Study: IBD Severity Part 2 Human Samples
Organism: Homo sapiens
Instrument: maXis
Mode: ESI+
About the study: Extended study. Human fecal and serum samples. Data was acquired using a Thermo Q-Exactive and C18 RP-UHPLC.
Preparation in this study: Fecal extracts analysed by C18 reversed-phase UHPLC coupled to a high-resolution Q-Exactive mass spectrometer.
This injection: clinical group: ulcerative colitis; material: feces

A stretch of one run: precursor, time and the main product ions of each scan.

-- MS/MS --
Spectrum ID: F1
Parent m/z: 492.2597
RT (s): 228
M/Z  Rel. Int. (%)
89.0590  1
129.0511  1
217.1027  1
318.1678  1
435.2275  1
457.1549  1
479.2385  1
489.2430  4
489.7491  2
490.2550  1
490.3200  1
492.2533  100

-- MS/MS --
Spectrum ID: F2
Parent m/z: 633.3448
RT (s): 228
M/Z  Rel. Int. (%)
89.0603  2
133.0863  2
135.0418  1
195.1232  1
210.1102  1
226.9498  1
239.1529  1
265.1646  1
302.9686  1
305.1557  1
331.1785  1
349.1775  1
393.2096  2
394.2029  1
437.2317  1
481.2681  1
612.3124  1
630.3255  19
630.8309  11
631.3294  4
631.8441  1
633.3377  100

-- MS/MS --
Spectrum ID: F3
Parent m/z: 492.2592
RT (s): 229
M/Z  Rel. Int. (%)
87.0463  1
89.0589  2
283.0167  1
372.8694  1
390.0313  1
489.2410  4
489.7445  5
490.2383  2
492.2538  100

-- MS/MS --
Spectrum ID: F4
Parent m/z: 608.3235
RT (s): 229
M/Z  Rel. Int. (%)
89.0594  5
107.0710  2
111.0420  2
133.0850  21
134.0905  2
166.0891  2
175.0966  2
177.1129  8
199.0974  2
217.1034  2
239.1475  3
243.1180  2
287.1475  4
305.1595  2
331.1719  3
349.1815  2
371.2355  2
393.2076  2
415.2022  2
437.2469  3
481.2668  5
608.3159  100

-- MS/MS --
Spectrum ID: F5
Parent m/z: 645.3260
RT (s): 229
M/Z  Rel. Int. (%)
89.0581  3
99.0444  4
133.0845  8
177.1118  8
217.1034  3
243.1217  3
305.1581  4
349.1833  5
393.2065  3
437.2390  5
477.2303  2
551.3357  2
611.3248  100
611.8270  57
612.3323  27
612.8264  6
619.3082  47
619.8054  23
620.3135  19
622.3199  6
622.8209  8
623.3067  3

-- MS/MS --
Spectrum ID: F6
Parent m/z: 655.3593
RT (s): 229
M/Z  Rel. Int. (%)
89.0602  3
133.0866  2
177.1145  2
210.1181  2
305.1683  2
393.2148  2
437.2423  2
512.4119  2
589.8341  2
608.2840  2
611.8193  2
652.3399  14
652.8463  15
653.3462  5
653.8469  2
655.3506  100

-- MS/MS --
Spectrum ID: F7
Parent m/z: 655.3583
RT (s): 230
M/Z  Rel. Int. (%)
89.0593  1
133.0834  2
173.0764  1
177.1148  2
221.1418  1
261.1288  1
283.1728  1
305.1537  1
331.1708  1
349.1804  1
392.6874  1
419.2190  1
437.2308  1
469.6812  1
605.9892  1
622.8143  1
644.8332  1
652.3409  17
652.8451  9
653.3418  4
653.8329  2
655.3499  100

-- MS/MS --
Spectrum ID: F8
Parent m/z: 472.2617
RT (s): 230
M/Z  Rel. Int. (%)
334.8922  6
347.1667  6
440.5342  5
469.2454  23
469.7679  5
470.2423  28
470.7466  12
472.2547  100

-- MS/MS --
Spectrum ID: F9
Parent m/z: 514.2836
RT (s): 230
M/Z  Rel. Int. (%)
89.0600  23
126.0198  24
133.0871  26
223.1459  16
227.1393  36
235.1554  15
253.1618  20
267.1732  16
317.2226  25
325.2508  18
335.2379  100
336.2393  23
337.1846  16
353.2465  63
354.2483  25
371.2545  18
431.2007  17
460.2499  19
497.2786  14
511.2600  41
511.7582  43
512.2626  19

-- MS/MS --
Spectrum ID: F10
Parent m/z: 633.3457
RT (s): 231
M/Z  Rel. Int. (%)
89.0585  1
133.0846  3
137.0579  1
155.0708  1
177.1093  1
239.1472  1
327.2033  1
331.1740  1
622.3474  1
630.3273  15
630.8326  9
631.3308  4
631.8375  1
633.3374  100

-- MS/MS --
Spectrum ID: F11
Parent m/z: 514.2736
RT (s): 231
M/Z  Rel. Int. (%)
89.0586  3
177.1098  2
335.2360  6
336.2417  3
353.2444  4
446.0221  1
460.2491  5
478.2619  6
479.2668  3
496.2766  2
511.2612  5
511.7584  3
512.2648  3
514.2677  100

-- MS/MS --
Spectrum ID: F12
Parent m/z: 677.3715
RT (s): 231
M/Z  Rel. Int. (%)
89.0604  2
133.0849  3
177.1107  1
178.1141  1
261.1331  2
305.1589  1
375.1985  1
463.2590  1
495.2065  1
522.2166  1
611.3324  3
630.3035  1
631.8181  1
633.3610  1
641.3191  1
658.1847  1
673.8290  1
674.3599  19
674.8561  9
675.3628  4
675.8665  2
677.3633  100

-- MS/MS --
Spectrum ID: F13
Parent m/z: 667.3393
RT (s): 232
M/Z  Rel. Int. (%)
89.0590  9
131.0694  5
133.0842  20
177.1114  9
217.1064  7
261.1300  9
305.1557  13
349.1809  10
393.2097  13
437.2361  13
481.2545  8
482.2650  6
525.2956  4
633.3394  100
633.8395  68
634.3376  21
634.8377  9
641.3209  36
641.8177  24
642.3250  16
642.8270  8
643.3018  5

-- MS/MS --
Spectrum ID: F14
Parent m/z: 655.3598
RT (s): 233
M/Z  Rel. Int. (%)
89.0590  2
133.0851  5
177.1110  2
239.1499  1
331.1734  1
349.1878  1
644.3601  1
652.3419  14
652.8436  10
653.3462  4
653.8401  1
655.3519  100

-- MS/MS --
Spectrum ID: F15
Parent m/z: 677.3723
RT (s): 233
M/Z  Rel. Int. (%)
89.0581  3
133.0853  6
177.1122  4
239.1430  1
269.1400  1
283.1756  1
305.1572  2
327.2040  1
331.1799  1
349.1851  1
393.2098  1
438.2359  1
459.2818  1
481.2613  1
630.2875  1
656.3447  1
666.3345  1
674.3508  11
674.8513  10
675.3630  4
675.8626  2
677.3644  100

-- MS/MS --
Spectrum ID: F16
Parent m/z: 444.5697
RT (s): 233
M/Z  Rel. Int. (%)
273.2191  49
301.2508  20
349.0256  24
349.2053  19
401.3008  20
442.8903  100

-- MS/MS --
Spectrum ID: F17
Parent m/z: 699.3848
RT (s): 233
M/Z  Rel. Int. (%)
89.0580  3
133.0836  3
177.1124  2
288.9161  1
349.1780  2
393.2045  1
419.2217  2
437.2378  2
525.2936  2
547.3677  1
604.9818  1
644.0115  3
666.8368  1
678.3507  2
688.8859  1
689.3828  2
696.3671  16
696.8707  8
697.3638  4
699.3769  100

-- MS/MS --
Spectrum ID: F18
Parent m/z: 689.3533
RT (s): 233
M/Z  Rel. Int. (%)
89.0602  16
133.0869  20
177.1103  8
221.1386  4
243.1221  5
261.1343  7
305.1564  6
349.1823  15
393.2118  5
437.2305  7
481.2581  6
525.2883  6
655.3498  100
655.8523  61
656.3510  23
656.8516  8
663.3345  42
663.8339  50
664.3410  18
664.8409  5
666.8608  4
685.8585  4

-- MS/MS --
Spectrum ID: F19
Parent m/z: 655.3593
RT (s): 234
M/Z  Rel. Int. (%)
87.0451  1
89.0593  4
133.0847  4
155.0674  1
177.1112  3
195.1193  1
199.0959  1
243.1212  1
283.1771  1
287.1519  1
327.2039  1
331.1727  1
419.2285  1
437.2320  1
481.2661  1
525.2876  1
644.8615  1
652.3436  13
652.8447  10
653.3451  4
653.8438  1
655.3514  100

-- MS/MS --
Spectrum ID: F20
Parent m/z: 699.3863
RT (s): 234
M/Z  Rel. Int. (%)
89.0604  1
133.0854  4
173.0755  1
177.1129  2
283.1769  1
331.1746  1
349.1779  1
393.2108  2
481.2626  2
506.9692  1
525.2934  1
560.2585  1
644.0149  2
653.3359  1
655.3593  1
688.3801  1
688.8810  1
696.3694  17
696.8700  10
697.3777  5
697.8722  2
699.3770  100

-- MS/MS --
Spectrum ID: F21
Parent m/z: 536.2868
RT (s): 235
M/Z  Rel. Int. (%)
133.0874  10
148.0029  17
413.2627  16
414.2688  8
462.2761  8
483.3636  28
484.2469  30
484.3591  10
485.2574  13
494.5884  5
501.3643  14
502.2649  28
502.3643  7
503.2597  7
516.2719  11
517.2731  7
519.3793  12
520.2733  31
521.2714  9
533.3964  87
534.3982  37
536.2804  100

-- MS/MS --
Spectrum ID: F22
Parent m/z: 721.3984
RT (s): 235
M/Z  Rel. Int. (%)
133.0843  4
261.1326  1
349.1841  1
437.2339  1
481.2527  1
655.3582  1
655.8510  1
667.8635  1
674.3372  1
678.8714  1
700.8552  1
710.3904  2
710.8999  2
711.4127  1
711.8242  1
718.3834  14
718.8853  12
719.3799  8
719.8772  2
721.3893  100

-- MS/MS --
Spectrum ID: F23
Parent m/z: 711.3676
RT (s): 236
M/Z  Rel. Int. (%)
89.0590  31
133.0852  46
177.1137  11
261.1327  9
305.1523  13
349.1734  7
350.1931  6
375.1997  10
393.2061  15
437.2395  12
481.2629  14
525.2909  16
677.3628  100
677.8654  68
678.3724  31
678.8735  19
679.3591  8
685.3481  55
685.8452  26
686.3506  26
688.8586  7
708.4216  7

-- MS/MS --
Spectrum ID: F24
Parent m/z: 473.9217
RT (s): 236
M/Z  Rel. Int. (%)
133.0867  19
261.1273  26
306.1557  23
349.2000  20
393.2084  31
437.2348  87
443.8932  20
448.1951  19
462.5588  29
471.9055  74
472.2386  100

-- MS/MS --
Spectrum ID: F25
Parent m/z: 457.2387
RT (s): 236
M/Z  Rel. Int. (%)
133.0839  40
177.1102  26
223.1352  20
275.1411  21
283.0841  19
305.1573  27
393.2112  31
437.2315  27
455.2528  24
457.2376  100

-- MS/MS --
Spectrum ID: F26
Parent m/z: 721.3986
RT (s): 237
M/Z  Rel. Int. (%)
87.0446  1
89.0585  5
133.0866  6
134.0927  1
155.0681  1
177.1108  2
239.1484  2
243.1199  1
261.1267  1
305.1533  1
327.2023  2
331.1724  1
371.2309  1
375.2050  2
419.2251  1
481.2726  1
710.4111  2
718.3810  15
718.8862  12
719.3850  7
719.8846  3
721.3913  100

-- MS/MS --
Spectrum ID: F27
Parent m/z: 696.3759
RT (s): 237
M/Z  Rel. Int. (%)
87.0459  4
89.0584  13
111.0455  3
131.0691  3
133.0845  24
155.0688  4
177.1118  12
179.1014  2
219.1208  2
221.1384  5
243.1258  5
287.1489  2
305.1573  4
331.1772  5
375.1985  3
393.2103  6
415.2494  2
481.2646  3
569.3126  4
688.3882  6
688.8878  5
696.3698  100

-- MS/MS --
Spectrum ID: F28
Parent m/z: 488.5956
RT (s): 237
M/Z  Rel. Int. (%)
89.0600  10
91.0479  5
133.0876  5
177.1149  5
189.0464  4
220.9341  5
305.1575  12
349.1804  11
393.2124  14
437.2370  10
474.3597  9
477.2382  6
477.5626  8
481.2657  7
486.5821  45
486.9153  25
488.5916  100

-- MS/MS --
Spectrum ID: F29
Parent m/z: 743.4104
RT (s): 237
M/Z  Rel. Int. (%)
95.0498  1
133.0863  4
177.1113  1
243.1209  1
394.9056  1
419.2389  2
428.1709  1
525.2917  1
547.2888  1
632.8802  1
684.0836  1
696.3356  1
699.3776  1
708.3777  1
715.8437  2
732.4164  2
740.3940  15
740.8972  9
741.3223  2
741.4032  9
741.8973  2
743.4034  100

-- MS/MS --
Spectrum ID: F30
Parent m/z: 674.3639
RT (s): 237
M/Z  Rel. Int. (%)
89.0596  47
131.0707  8
133.0850  100
155.0684  8
157.0839  11
175.0939  9
177.1115  54
195.1242  8
199.0948  10
221.1373  16
239.1463  11
250.1407  8
283.1759  8
287.1507  11
327.2006  18
331.1769  22
371.2256  8
375.2034  16
415.2455  9
419.2300  11
503.2953  7
674.3559  33

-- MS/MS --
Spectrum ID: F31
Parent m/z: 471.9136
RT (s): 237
M/Z  Rel. Int. (%)
89.0580  14
109.0733  6
133.0877  12
173.0764  6
177.1117  8
199.0947  8
305.1475  6
314.1470  6
393.2071  15
437.2313  20
445.3916  6
464.1187  7
471.9093  100

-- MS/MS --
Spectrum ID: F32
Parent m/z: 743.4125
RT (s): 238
M/Z  Rel. Int. (%)
89.0589  2
133.0846  5
177.1116  2
221.1343  2
239.1540  1
245.1389  1
283.1770  1
327.2001  2
331.1747  1
349.1821  1
375.2010  2
419.2236  2
437.2346  1
459.2895  1
569.3105  1
732.9048  3
740.3980  10
740.8974  9
741.3291  1
741.3986  5
741.8978  3
743.4047  100

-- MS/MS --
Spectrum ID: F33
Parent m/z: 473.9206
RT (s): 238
M/Z  Rel. Int. (%)
87.0421  9
89.0595  20
102.0687  8
133.0865  11
137.0595  8
177.1181  7
325.9220  7
340.1588  7
349.1858  22
393.2036  13
437.2328  18
471.7643  8
471.9094  90
472.2444  37
473.9142  100

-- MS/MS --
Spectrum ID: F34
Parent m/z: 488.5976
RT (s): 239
M/Z  Rel. Int. (%)
87.0429  6
89.0591  3
90.0614  3
133.0846  7
137.0611  3
221.0837  3
305.1649  6
366.1500  3
369.8113  3
393.2150  9
437.2421  4
457.0820  4
473.0583  4
481.2618  8
486.1130  3
486.5832  100
486.6753  4
486.9207  76

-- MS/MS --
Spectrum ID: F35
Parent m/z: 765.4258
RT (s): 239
M/Z  Rel. Int. (%)
89.0618  2
133.0845  4
177.1138  2
217.1044  2
261.1338  1
287.1492  2
305.1576  1
393.2086  2
394.2080  1
437.2354  1
463.2520  2
481.2626  2
525.2806  1
644.0143  2
754.9045  1
754.9424  2
755.4406  1
762.4094  15
762.9073  15
763.4140  11
763.9257  1
765.4160  100

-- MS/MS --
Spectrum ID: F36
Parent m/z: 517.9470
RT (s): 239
M/Z  Rel. Int. (%)
89.0589  20
90.0640  5
133.0830  6
166.0921  5
193.0646  6
261.1302  5
305.1573  8
351.6709  5
386.9427  6
393.2142  10
399.3165  5
421.9150  6
438.2426  7
473.9138  10
481.2585  13
488.5874  7
499.2328  14
506.5795  7
514.7659  5
515.3378  6
515.9333  100
516.2681  52

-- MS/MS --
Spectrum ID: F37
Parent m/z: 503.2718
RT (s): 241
M/Z  Rel. Int. (%)
73.0634  1
87.0431  2
89.0600  6
95.0503  1
131.0763  1
133.0850  3
137.0564  1
144.0759  1
217.1051  2
261.1377  2
305.1557  2
349.1850  3
350.1643  1
393.2108  3
394.2069  2
437.2349  5
438.2420  2
481.2564  3
500.2686  1
501.2579  38
501.5951  21
503.2652  100

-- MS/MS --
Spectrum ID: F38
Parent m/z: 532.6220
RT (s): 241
M/Z  Rel. Int. (%)
89.0581  2
133.0851  5
144.0764  2
349.1789  3
393.2110  3
394.2086  2
437.2343  4
481.2616  2
481.3405  2
501.2273  2
501.5832  2
514.2603  2
516.2492  2
517.3583  6
518.3642  4
521.2550  2
521.9312  2
525.2850  3
526.2968  2
530.6092  31
530.9436  28
532.6155  100

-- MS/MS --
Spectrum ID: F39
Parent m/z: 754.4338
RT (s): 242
M/Z  Rel. Int. (%)
87.0433  14
89.0583  53
133.0865  100
144.0780  9
173.0776  9
175.0941  12
177.1100  43
217.1019  15
305.1541  12
349.1825  26
350.1927  11
393.2092  27
437.2340  21
463.2474  11
481.2623  22
507.2728  10
525.2938  22
569.3185  16
721.4017  9
751.3873  41
751.8922  11
752.3923  19

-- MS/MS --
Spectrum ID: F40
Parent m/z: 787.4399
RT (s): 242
M/Z  Rel. Int. (%)
87.0453  3
89.0589  14
131.0674  2
133.0849  14
177.1119  8
198.1471  2
201.1068  2
221.1436  2
283.1752  2
287.1507  2
327.1994  3
328.2052  2
371.2316  3
393.2142  3
415.2502  3
459.2859  2
776.4417  3
784.4216  14
784.9223  13
785.4218  9
785.9227  6
787.4293  100

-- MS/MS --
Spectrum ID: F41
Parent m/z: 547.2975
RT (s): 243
M/Z  Rel. Int. (%)
89.0568  2
133.0846  2
261.1354  2
305.1606  7
306.6690  2
349.1814  3
393.2136  3
437.2300  3
470.8660  2
481.2621  2
513.9173  2
515.9129  4
516.2491  5
525.2841  4
525.6098  2
528.9160  3
529.9231  2
535.9320  2
544.2734  2
545.2854  29
545.6186  27
547.2906  100

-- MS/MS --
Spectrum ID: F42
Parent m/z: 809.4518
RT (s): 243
M/Z  Rel. Int. (%)
89.0580  5
133.0845  7
134.0885  2
177.1138  4
287.1456  2
349.1847  2
353.2170  2
375.1983  2
636.8438  2
653.8615  2
743.8960  2
762.8820  2
806.4302  17
806.9392  13
807.4366  9
809.4401  100

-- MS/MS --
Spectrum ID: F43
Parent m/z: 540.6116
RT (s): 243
M/Z  Rel. Int. (%)
89.0616  14
133.0852  19
177.1123  17
305.1555  9
349.1841  10
393.2074  26
437.2348  16
481.2646  23
482.2642  9
502.2643  8
508.9207  16
517.9415  100
518.2798  62
518.6124  24
518.9396  9
523.2600  26
523.6020  32
523.9313  15
524.2579  9
525.2972  17
526.2939  9
538.2755  9

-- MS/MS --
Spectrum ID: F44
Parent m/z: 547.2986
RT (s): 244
M/Z  Rel. Int. (%)
89.0600  9
133.0866  11
166.0905  2
177.1128  5
252.1266  2
261.1322  4
331.6700  2
349.1806  2
437.2361  4
481.2640  9
482.2585  2
522.2511  2
525.2823  5
528.5776  3
530.6121  2
536.2836  2
537.9318  2
544.5994  3
545.2868  31
545.3458  2
545.6202  34
547.2920  100

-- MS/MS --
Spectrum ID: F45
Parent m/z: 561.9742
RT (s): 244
M/Z  Rel. Int. (%)
89.0607  8
133.0858  3
188.1057  2
288.9211  4
305.1544  4
349.1822  1
393.2130  3
437.2275  4
470.2412  2
517.9454  4
518.2823  2
518.6038  2
525.0765  2
525.2935  2
528.9255  2
530.5878  3
532.6154  2
544.5721  2
545.2832  2
559.9620  32
560.2984  23
561.9678  100

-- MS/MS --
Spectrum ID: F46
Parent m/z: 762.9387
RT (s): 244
M/Z  Rel. Int. (%)
89.0585  52
95.0498  10
131.0678  12
133.0850  100
134.0902  11
177.1112  35
178.1140  12
201.1167  10
221.1392  26
265.1664  14
283.1753  19
287.1435  15
309.1895  12
327.2033  9
371.2351  13
375.2030  15
415.2527  32
419.2226  10
459.2807  14
463.2541  16
507.2824  11
644.0049  10

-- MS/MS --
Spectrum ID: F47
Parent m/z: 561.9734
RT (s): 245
M/Z  Rel. Int. (%)
89.0594  7
90.0606  2
133.0864  8
134.0904  2
177.1105  4
188.1042  2
261.1296  2
265.1321  2
349.1855  4
437.2308  3
438.2461  2
481.2645  2
506.5776  1
518.2728  2
525.2916  3
530.5907  2
545.2884  2
550.9377  2
551.2853  2
559.9595  34
560.2963  18
561.9663  100

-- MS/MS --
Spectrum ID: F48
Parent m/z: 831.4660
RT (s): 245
M/Z  Rel. Int. (%)
89.0572  4
133.0837  10
199.0930  4
221.1362  8
371.2266  8
415.2503  7
459.2722  5
595.3224  3
820.4603  7
828.4526  14
828.9490  11
829.0377  5
829.4412  8
829.9412  3
831.4557  100

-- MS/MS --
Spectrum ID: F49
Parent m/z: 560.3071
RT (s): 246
M/Z  Rel. Int. (%)
89.0602  52
131.0703  21
133.0866  67
166.0940  11
177.1122  15
261.1310  21
263.1405  11
287.1461  13
305.1560  21
327.1988  14
349.1813  34
376.2255  11
393.2094  22
394.2169  10
426.7144  10
437.2358  20
481.2601  29
482.2670  18
522.2297  14
525.2849  19
557.3033  15
558.2497  100

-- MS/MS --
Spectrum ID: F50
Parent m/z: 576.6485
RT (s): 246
M/Z  Rel. Int. (%)
89.0587  3
177.1133  2
261.1288  3
305.1557  3
437.2349  4
438.2447  2
462.0525  2
481.2618  5
525.2968  2
532.6148  3
532.9449  9
534.2426  2
542.2711  2
545.2740  3
545.5900  4
557.9266  2
574.6340  23
574.9696  25
576.6413  100

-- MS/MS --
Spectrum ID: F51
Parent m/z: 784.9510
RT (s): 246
M/Z  Rel. Int. (%)
89.0583  44
111.0419  14
133.0858  100
134.0873  23
175.0983  23
177.1102  76
219.1205  15
221.1463  20
226.9487  16
243.1256  21
283.1762  16
287.1463  22
309.1946  17
327.1985  37
371.2238  28
415.2491  24
416.2701  15
419.2332  29
459.2833  14
591.3234  17
622.0344  14
776.4260  19

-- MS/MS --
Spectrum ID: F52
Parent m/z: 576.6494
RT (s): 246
M/Z  Rel. Int. (%)
89.0595  3
90.9776  1
113.0570  2
133.0851  9
134.0869  1
177.1131  4
178.1135  1
261.1307  2
305.1567  2
393.2097  3
394.2089  2
437.2291  3
481.2612  2
525.2820  5
532.6157  4
545.2662  2
557.9393  2
567.6131  1
569.3142  2
574.6359  34
574.9714  28
576.6423  100

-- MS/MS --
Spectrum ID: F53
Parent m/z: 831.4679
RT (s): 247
M/Z  Rel. Int. (%)
87.0454  2
89.0596  2
133.0844  13
157.0865  3
177.1152  6
199.0945  2
219.1247  2
221.1344  3
371.2261  3
375.2061  4
415.2869  2
680.6879  2
806.4285  2
820.4556  2
820.9536  6
828.4424  12
828.9500  11
829.4556  9
831.4579  100

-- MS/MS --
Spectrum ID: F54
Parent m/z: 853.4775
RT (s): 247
M/Z  Rel. Int. (%)
89.0613  16
133.0849  24
177.1168  5
347.1244  5
371.2267  5
613.3335  6
699.3444  5
820.9722  5
850.4588  15
850.9832  10
851.4949  6
853.4722  100

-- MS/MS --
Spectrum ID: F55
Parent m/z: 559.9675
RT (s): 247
M/Z  Rel. Int. (%)
87.0481  4
89.0586  18
131.0714  5
133.0844  23
175.0968  3
177.1074  7
243.1223  5
287.1493  3
288.9180  4
349.1857  9
375.1978  3
393.2084  7
437.2346  9
481.2590  11
482.2722  4
522.2346  6
525.2885  13
539.9383  3
545.2910  4
552.6983  4
558.2495  87
559.9601  100

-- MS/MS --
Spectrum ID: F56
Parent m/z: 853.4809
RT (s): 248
M/Z  Rel. Int. (%)
133.0866  21
177.1100  6
195.1195  5
283.1779  5
459.3010  5
685.0988  5
850.4680  12
850.9605  11
851.4802  5
853.4706  100

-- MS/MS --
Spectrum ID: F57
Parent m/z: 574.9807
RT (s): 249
M/Z  Rel. Int. (%)
89.0598  26
90.9756  4
95.0499  5
133.0877  14
177.1131  11
179.1290  4
195.0591  4
221.1380  3
305.1569  6
349.1828  5
393.2046  9
437.2321  15
459.2875  4
481.2593  15
484.0252  6
521.2696  5
525.2895  9
560.2939  7
569.3212  7
573.0297  4
573.3113  3
574.9722  100

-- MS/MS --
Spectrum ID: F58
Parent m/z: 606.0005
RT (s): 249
M/Z  Rel. Int. (%)
133.0858  11
220.9438  5
301.1539  3
394.2116  4
437.2347  5
486.0551  3
492.8505  4
525.2862  8
561.9786  9
562.3260  4
569.3204  5
574.6227  5
575.9589  5
584.6405  3
594.6300  6
603.9899  31
604.3239  27
605.9948  100

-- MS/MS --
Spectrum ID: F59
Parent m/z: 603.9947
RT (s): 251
M/Z  Rel. Int. (%)
131.0677  14
133.0853  73
157.0877  10
177.1110  17
210.1203  14
220.9330  11
221.1398  15
261.1349  13
327.1389  11
357.1636  10
393.2045  12
437.2334  16
461.5388  12
481.2619  19
525.2795  37
529.3329  11
569.3027  22
570.3251  13
586.2589  11
590.3255  10
599.7267  12
603.9913  100

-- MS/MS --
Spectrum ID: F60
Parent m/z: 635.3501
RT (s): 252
M/Z  Rel. Int. (%)
87.0447  8
89.0604  7
133.0849  15
134.0895  8
177.1105  11
406.2941  6
514.7704  9
525.2899  11
532.0059  7
557.9764  6
560.9504  6
569.3120  11
585.8066  6
614.0095  7
616.8644  7
633.3362  46
633.4370  6
633.6752  34
635.3427  100
